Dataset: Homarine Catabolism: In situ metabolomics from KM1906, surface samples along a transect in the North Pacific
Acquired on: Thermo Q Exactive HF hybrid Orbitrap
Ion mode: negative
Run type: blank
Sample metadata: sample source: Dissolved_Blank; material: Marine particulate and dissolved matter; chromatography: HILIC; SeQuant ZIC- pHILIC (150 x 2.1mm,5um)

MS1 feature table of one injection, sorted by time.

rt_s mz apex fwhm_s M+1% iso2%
1009 147.067 1.7e5 12 - -
1009 139.050 1.1e5 5 - -
1009 133.040 1.0e5 8 - -
1009 160.051 9.2e4 17 - -
1009 202.073 8.5e4 9 - -
1009 138.030 8.4e4 11 - -
1009 190.073 8.0e4 4 - -
1009 165.077 8.0e4 7 - -
1009 184.062 7.4e4 6 - -
1009 123.019 6.7e4 7 - -
1009 161.082 6.2e4 19 - -
1009 98.035 4.3e4 5 - -
1010 111.055 1.7e5 14 - -
1010 157.011 9.5e4 11 - -
1010 297.917 8.3e4 57 - -
1010 123.992 5.9e4 27 - -
1011 121.051 3.4e5 8 - -
1011 134.035 3.3e5 8 - -
1011 82.029 3.3e5 9 - -
1011 131.035 2.6e5 13 - -
1011 150.066 2.6e5 13 - -
1011 159.067 2.5e5 15 - -
1011 157.051 2.4e5 11 - -
1011 86.024 2.0e5 13 - -
1011 124.051 2.0e5 14 - -
1011 186.078 2.0e5 8 - -
1011 97.040 1.7e5 11 - -
1011 149.046 1.6e5 7 - -
1011 173.083 1.3e5 6 - -
1011 111.019 1.2e5 10 - -
1011 119.024 1.2e5 19 - -
1011 116.024 1.1e5 7 - -
1011 69.008 1.1e5 7 - -
1011 216.089 1.1e5 9 - -
1011 198.078 1.0e5 10 - -
1011 172.062 1.0e5 17 - -
1011 134.071 8.1e4 23 - -
1011 108.056 7.2e4 12 - -
1011 193.073 6.8e4 7 - -
1011 135.055 6.1e4 7 - -
1012 138.066 1.3e5 26 - -
1012 127.050 5.4e4 7 - -
1013 212.235 2.5e5 4 - -
1014 398.873 1.1e5 14 - -
1014 227.038 9.9e4 37 - -
1014 498.833 4.8e4 16 - -
1014 146.024 4.7e4 22 - -
1015 184.967 9.8e4 60 - -
1015 201.078 6.3e4 10 - -
1015 146.097 5.3e4 12 - -
1016 87.008 1.1e5 17 - -
1016 62.970 4.0e4 9 - -
1017 212.131 1.3e5 11 - -
1018 63.961 5.7e4 20 - -
1019 88.003 8.4e4 26 - -
1020 215.083 6.7e4 18 - -
1020 87.019 6.0e4 19 - -
1020 157.086 5.7e4 10 - -
1020 103.039 4.7e4 9 - -
1021 165.040 4.7e4 24 - -
1022 61.001 2.7e5 10 - -
1022 95.975 5.4e4 23 - -
1023 180.958 6.8e4 18 - -
1023 61.009 6.2e4 14 - -
1023 209.009 4.6e4 4 - -
1024 156.942 2.3e5 66 - -
1024 152.985 1.0e5 14 - -
1024 61.969 6.4e4 6 - -
1024 300.904 6.2e4 16 - -
1024 206.163 5.8e4 12 - -
1024 72.992 4.6e4 8 - -
1025 169.086 7.0e4 11 - -
1027 328.878 5.3e4 16 - -
1027 123.947 4.2e4 9 - -
1028 115.039 1.9e5 224 - -
1028 204.913 7.2e4 24 - -
1028 107.049 6.5e4 35 - -
1028 235.121 5.9e4 9 - -
1029 313.931 7.7e4 26 - -
1030 188.939 2.8e5 105 - -
1030 259.921 6.2e4 21 - -
1030 275.936 4.8e4 9 - -
1030 61.001 3.4e5 30 - -
1030 114.933 6.6e4 13 - -
1030 158.126 4.9e4 9 - -
1030 157.086 4.1e4 6 - -
1031 335.902 6.4e4 30 - -
1032 88.003 7.8e4 85 - -
1032 113.023 6.7e4 9 - -
1032 273.884 4.5e4 4 - -
1033 228.932 2.8e5 183 - -
1033 436.858 9.9e4 36 - -
1034 261.150 7.3e4 14 - -
1034 146.024 6.0e4 10 - -
1035 122.035 2.3e5 8 - -
1035 118.040 2.0e5 13 - -
1035 133.059 9.3e4 11 - -
1036 107.043 2.0e5 28 - -
1036 67.029 7.5e4 18 - -
1036 140.965 5.9e4 10 - -
